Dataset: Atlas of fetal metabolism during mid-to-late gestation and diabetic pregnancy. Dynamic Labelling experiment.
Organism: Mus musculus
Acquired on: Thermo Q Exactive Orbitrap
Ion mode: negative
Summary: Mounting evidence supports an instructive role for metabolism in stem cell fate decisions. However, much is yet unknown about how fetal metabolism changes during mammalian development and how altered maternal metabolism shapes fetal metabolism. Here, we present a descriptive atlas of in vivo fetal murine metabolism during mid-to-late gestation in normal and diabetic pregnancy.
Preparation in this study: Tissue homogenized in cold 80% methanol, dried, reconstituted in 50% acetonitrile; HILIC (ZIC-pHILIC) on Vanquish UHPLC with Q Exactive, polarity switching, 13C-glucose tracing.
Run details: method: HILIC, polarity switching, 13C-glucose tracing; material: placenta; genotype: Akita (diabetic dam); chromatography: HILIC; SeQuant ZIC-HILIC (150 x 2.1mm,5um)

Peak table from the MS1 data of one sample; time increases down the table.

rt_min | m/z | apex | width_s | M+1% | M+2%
2.13 | 138.0544 | 1.4e5 | 46 | - | -
2.13 | 206.9484 | 1.2e5 | 93 | - | -
2.13 | 343.8946 | 4.6e4 | 100 | - | -
2.18 | 246.8966 | 8.2e4 | 33 | - | -
2.18 | 440.8581 | 8.0e4 | 87 | - | -
2.18 | 312.0096 | 7.2e4 | 120 | - | -
2.18 | 377.9809 | 6.9e4 | 104 | - | -
2.18 | 312.9127 | 6.7e4 | 97 | - | -
2.18 | 286.8891 | 5.5e4 | 30 | - | -
2.18 | 268.9231 | 5.5e4 | 100 | - | -
2.18 | 246.0559 | 5.1e4 | 30 | - | -
2.18 | 417.9733 | 5.0e4 | 100 | - | -
2.18 | 99.9242 | 3.0e4 | 80 | - | -
2.18 | 166.0454 | 2.9e4 | 70 | - | -
2.18 | 248.8937 | 2.8e4 | 30 | - | -
2.18 | 141.9221 | 2.5e4 | 110 | - | -
2.18 | 196.0636 | 2.5e4 | 30 | - | -
2.18 | 110.0232 | 1.5e4 | 74 | - | -
2.18 | 354.8574 | 1.5e4 | 33 | - | -
2.18 | 435.9394 | 1.3e4 | 23 | - | -
2.24 | 139.0748 | 1.1e5 | 19 | - | -
2.24 | 352.8602 | 4.1e4 | 26 | - | -
2.24 | 188.0700 | 2.1e4 | 23 | - | -
2.24 | 166.0469 | 1.9e4 | 36 | - | -
2.24 | 94.9759 | 1.5e4 | 64 | - | -
2.24 | 147.0647 | 1.4e4 | 74 | - | -
2.24 | 92.9265 | 1.3e4 | 20 | - | -
2.24 | 74.9604 | 1.1e4 | 26 | - | -
2.29 | 210.0062 | 1.7e5 | 26 | - | -
2.29 | 180.9246 | 4.3e4 | 33 | - | -
2.29 | 74.9892 | 2.7e4 | 26 | - | -
2.29 | 118.0394 | 2.0e4 | 74 | - | -
2.29 | 295.8892 | 1.9e4 | 26 | - | -
2.29 | 329.9756 | 1.7e4 | 23 | - | -
2.29 | 96.9832 | 1.6e4 | 74 | - | -
2.29 | 150.0656 | 1.4e4 | 74 | - | -
2.29 | 94.9235 | 1.2e4 | 13 | - | -
2.29 | 189.9249 | 1.2e4 | 20 | - | -
2.29 | 277.1831 | 1.1e4 | 64 | - | -
2.29 | 131.0333 | 9.6e3 | 23 | - | -
2.29 | 135.0799 | 8.5e3 | 23 | - | -
2.34 | 194.0113 | 1.2e5 | 26 | - | -
2.34 | 231.0761 | 1.7e4 | 40 | - | -
2.34 | 144.1094 | 1.5e4 | 74 | - | -
2.34 | 182.9870 | 9.5e3 | 44 | - | -
2.40 | 202.0494 | 7.0e4 | 17 | - | -
2.40 | 177.0211 | 4.1e4 | 33 | - | -
2.40 | 369.9679 | 1.5e4 | 26 | - | -
2.46 | 114.9347 | 6.5e4 | 40 | - | -
2.46 | 152.9847 | 4.6e4 | 14 | - | -
2.46 | 116.9328 | 2.7e4 | 37 | - | -
2.46 | 124.9897 | 2.2e4 | 17 | - | -
2.46 | 132.8662 | 1.9e4 | 33 | - | -
2.46 | 232.9232 | 1.7e4 | 74 | - | -
2.46 | 130.9296 | 1.6e4 | 34 | - | -
2.46 | 134.8635 | 9.9e3 | 13 | - | -
2.46 | 120.0438 | 8.8e3 | 17 | - | -
2.51 | 123.0547 | 2.2e4 | 84 | - | -
2.51 | 279.0555 | 1.6e4 | 20 | - | -
2.57 | 277.0583 | 4.4e4 | 20 | - | -
2.57 | 169.0159 | 2.0e4 | 20 | - | -
2.57 | 434.8531 | 1.1e4 | 47 | - | -
2.57 | 190.0494 | 9.3e3 | 34 | - | -
2.57 | 227.1273 | 8.6e3 | 44 | - | -
2.63 | 241.0816 | 6.7e4 | 31 | 10 | -
2.63 | 133.9901 | 4.8e4 | 17 | - | -
2.63 | 198.0393 | 1.8e4 | 37 | - | -
2.63 | 263.0637 | 1.8e4 | 24 | - | -
2.63 | 133.0642 | 1.0e4 | 64 | - | -
2.63 | 181.0855 | 7.4e3 | 30 | - | -
2.63 | 197.1531 | 6.1e3 | 17 | - | -
2.68 | 149.0339 | 1.6e4 | 13 | - | -
2.68 | 250.0352 | 1.4e4 | 67 | - | -
2.68 | 226.0470 | 1.4e4 | 17 | - | -
2.68 | 158.0595 | 1.1e4 | 13 | - | -
2.68 | 146.9857 | 9.9e3 | 71 | - | -
2.68 | 359.8898 | 9.2e3 | 44 | - | -
2.74 | 286.9238 | 1.5e4 | 67 | - | -
2.74 | 199.0054 | 1.3e4 | 61 | - | -
2.74 | 136.9898 | 1.3e4 | 64 | - | -
2.74 | 262.1437 | 9.8e3 | 54 | - | -
2.74 | 219.9384 | 9.0e3 | 58 | - | -
2.74 | 461.1577 | 7.5e3 | 17 | - | -
2.79 | 151.0497 | 4.4e4 | 24 | - | -
2.79 | 260.9276 | 1.7e4 | 71 | - | -
2.79 | 360.8861 | 1.4e4 | 67 | - | -
2.79 | 194.0478 | 1.3e4 | 41 | - | -
2.79 | 153.9926 | 1.0e4 | 27 | - | -
2.79 | 173.1168 | 9.0e3 | 30 | - | -
2.79 | 103.0022 | 7.6e3 | 37 | - | -
2.85 | 132.0108 | 1.1e5 | 34 | - | -
2.85 | 179.0335 | 2.4e4 | 21 | - | -
2.85 | 136.0057 | 1.4e4 | 17 | - | -
2.85 | 108.0439 | 9.3e3 | 34 | - | -
2.85 | 448.8397 | 7.4e3 | 21 | - | -
2.91 | 277.9233 | 7.7e4 | 104 | - | -
2.91 | 113.0340 | 3.9e4 | 24 | - | -
2.91 | 154.9970 | 3.5e4 | 21 | - | -
2.91 | 168.9976 | 3.0e4 | 14 | - | -
2.91 | 252.0865 | 2.1e4 | 51 | - | -
2.91 | 150.9871 | 2.0e4 | 14 | - | -
2.91 | 208.0270 | 1.6e4 | 21 | - | -
2.91 | 222.0757 | 1.3e4 | 44 | - | -
2.91 | 361.0023 | 1.3e4 | 67 | - | -
2.91 | 348.8805 | 1.3e4 | 71 | - | -
2.91 | 299.2576 | 9.6e3 | 47 | - | -
2.91 | 172.1407 | 8.0e3 | 58 | - | -
2.91 | 291.9098 | 7.7e3 | 37 | - | -
2.91 | 154.0607 | 6.6e3 | 27 | - | -
2.97 | 190.0705 | 1.2e5 | 37 | - | -
2.97 | 172.9563 | 1.2e5 | 104 | - | -
2.97 | 189.0324 | 9.8e4 | 41 | 8 | -
2.97 | 154.9457 | 8.4e4 | 104 | - | -
2.97 | 155.0445 | 5.6e4 | 48 | - | -
2.97 | 180.0399 | 1.9e4 | 34 | - | -
2.97 | 134.9714 | 1.8e4 | 70 | - | -
2.97 | 325.1059 | 1.6e4 | 51 | - | -
2.97 | 211.0144 | 1.4e4 | 38 | - | -
2.97 | 111.0548 | 1.3e4 | 44 | - | -
2.97 | 110.0344 | 1.3e4 | 67 | - | -
2.97 | 143.0446 | 1.3e4 | 38 | - | -
2.97 | 173.9558 | 1.3e4 | 70 | - | -
2.97 | 215.1022 | 1.2e4 | 17 | - | -
2.97 | 433.9472 | 1.2e4 | 37 | - | -
2.97 | 166.0621 | 1.0e4 | 57 | - | -
2.97 | 179.0545 | 1.0e4 | 51 | - | -
2.97 | 309.1112 | 9.8e3 | 17 | - | -
2.97 | 188.0547 | 9.8e3 | 31 | - | -
2.97 | 449.8585 | 9.8e3 | 44 | - | -
2.97 | 215.0657 | 9.2e3 | 24 | - | -
2.97 | 202.0708 | 8.1e3 | 17 | - | -
3.02 | 130.0493 | 1.7e5 | 44 | - | -
3.02 | 88.0389 | 7.3e4 | 41 | - | -
3.02 | 240.0839 | 5.9e4 | 64 | - | -
3.02 | 146.0806 | 3.2e4 | 74 | - | -
3.02 | 262.0660 | 2.4e4 | 31 | - | -
3.02 | 173.0915 | 2.3e4 | 67 | - | -
3.02 | 302.0583 | 1.2e4 | 27 | - | -
3.02 | 135.0282 | 1.2e4 | 20 | - | -
3.02 | 161.0440 | 1.0e4 | 47 | - | -
3.02 | 368.0295 | 9.8e3 | 44 | - | -
3.02 | 116.0701 | 9.0e3 | 17 | - | -
3.02 | 180.9591 | 8.0e3 | 48 | - | -
3.02 | 160.9679 | 7.8e3 | 47 | - | -
3.08 | 160.0598 | 1.2e5 | 51 | 8 | -
3.08 | 227.0657 | 6.2e4 | 24 | - | -
3.08 | 144.0286 | 1.8e4 | 37 | - | -
3.08 | 249.0479 | 1.4e4 | 17 | - | -
3.08 | 218.1129 | 1.0e4 | 14 | - | -
3.08 | 124.0387 | 8.7e3 | 61 | - | -
3.08 | 272.9205 | 6.9e3 | 34 | - | -
3.14 | 129.0176 | 7.4e4 | 27 | - | -
3.14 | 238.0858 | 5.5e4 | 27 | - | -
3.14 | 189.0025 | 4.5e4 | 33 | - | -
3.14 | 174.0544 | 3.1e4 | 20 | - | -
3.14 | 255.0872 | 2.6e4 | 30 | - | -
3.14 | 133.0489 | 1.7e4 | 31 | - | -
3.14 | 184.0599 | 1.4e4 | 34 | - | -
3.14 | 284.0873 | 1.3e4 | 20 | - | -
3.14 | 243.0796 | 1.3e4 | 54 | - | -
3.14 | 265.0399 | 1.3e4 | 13 | - | -
3.14 | 161.0073 | 1.0e4 | 17 | - | -
3.19 | 187.9982 | 4.6e4 | 27 | - | -
3.19 | 149.0452 | 3.9e4 | 30 | - | -
3.19 | 263.0427 | 3.8e4 | 20 | - | -
3.19 | 203.1022 | 2.9e4 | 44 | - | -
3.19 | 95.9841 | 1.4e4 | 71 | - | -
3.19 | 360.0696 | 1.1e4 | 20 | - | -
3.19 | 193.0806 | 1.0e4 | 27 | - | -
3.19 | 224.0817 | 9.9e3 | 61 | - | -
3.19 | 159.0282 | 9.8e3 | 13 | - | -
3.25 | 196.0269 | 1.5e5 | 30 | - | -
3.25 | 163.0383 | 4.9e4 | 23 | - | -
3.25 | 126.9033 | 2.1e4 | 74 | - | -
3.25 | 194.0959 | 1.8e4 | 24 | - | -
3.25 | 327.9834 | 1.1e4 | 20 | - | -
3.25 | 253.9049 | 9.5e3 | 44 | - | -
3.30 | 178.0162 | 1.3e5 | 26 | - | -
3.30 | 151.0108 | 4.4e4 | 13 | - | -
3.30 | 104.0418 | 3.7e4 | 74 | - | -
3.30 | 172.9926 | 2.5e4 | 17 | - | -
3.30 | 203.0310 | 2.2e4 | 13 | - | -
3.30 | 216.0864 | 1.9e4 | 47 | - | -
3.30 | 221.0804 | 1.4e4 | 71 | - | -
3.30 | 227.9908 | 1.2e4 | 20 | - | -
3.36 | 89.0151 | 1.1e5 | 30 | - | -
3.36 | 416.8398 | 5.7e4 | 108 | - | -
3.36 | 249.1482 | 3.3e4 | 249 | - | -
3.36 | 89.0092 | 3.1e4 | 20 | - | -
3.36 | 326.1861 | 2.7e4 | 233 | - | -
3.36 | 326.1229 | 2.6e4 | 44 | - | -
3.36 | 258.0762 | 2.5e4 | 34 | - | -
3.36 | 107.0235 | 2.3e4 | 137 | - | -
3.36 | 118.0030 | 1.5e4 | 77 | - | -
3.41 | 302.0646 | 1.3e5 | 27 | - | -
3.41 | 270.9740 | 8.7e4 | 27 | - | -
3.41 | 246.8965 | 7.8e4 | 37 | - | -
3.41 | 201.0559 | 7.2e4 | 30 | - | -
3.41 | 193.0604 | 6.0e4 | 27 | - | -
3.41 | 192.9964 | 4.8e4 | 30 | - | -
